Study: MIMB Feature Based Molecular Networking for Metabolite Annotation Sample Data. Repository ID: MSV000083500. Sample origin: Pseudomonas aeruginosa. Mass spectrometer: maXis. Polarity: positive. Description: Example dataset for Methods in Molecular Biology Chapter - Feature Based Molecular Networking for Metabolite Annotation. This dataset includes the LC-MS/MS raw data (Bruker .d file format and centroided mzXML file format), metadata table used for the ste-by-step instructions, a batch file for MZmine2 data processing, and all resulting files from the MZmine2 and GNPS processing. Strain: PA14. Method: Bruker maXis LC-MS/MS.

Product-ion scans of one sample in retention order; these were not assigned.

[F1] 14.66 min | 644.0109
strong (>30%): 644.013
medium (5-30%): 82.029 241.045 387.245 413.251 423.922 443.229 470.828 623.033

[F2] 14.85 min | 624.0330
strong (>30%): 622.028
medium (5-30%): 540.006

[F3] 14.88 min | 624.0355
strong (>30%): 622.029
medium (5-30%): 540.005
weak (<5%): 477.989

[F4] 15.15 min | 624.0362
strong (>30%): 622.029
medium (5-30%): 540.007

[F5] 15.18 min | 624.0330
strong (>30%): 622.029
medium (5-30%): 540.006
weak (<5%): 477.990

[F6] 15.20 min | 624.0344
strong (>30%): 622.029
medium (5-30%): 477.990 540.006
weak (<5%): 558.017

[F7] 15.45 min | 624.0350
strong (>30%): 622.029
medium (5-30%): 477.990 540.006

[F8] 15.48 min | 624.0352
strong (>30%): 622.029
medium (5-30%): 540.007
weak (<5%): 477.990

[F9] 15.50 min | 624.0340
strong (>30%): 622.029
medium (5-30%): 540.007

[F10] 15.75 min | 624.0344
strong (>30%): 622.030
medium (5-30%): 540.006
weak (<5%): 477.991

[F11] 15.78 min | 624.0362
strong (>30%): 622.030
medium (5-30%): 540.006
weak (<5%): 477.991

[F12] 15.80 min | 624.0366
strong (>30%): 622.029
medium (5-30%): 540.005
weak (<5%): 477.990
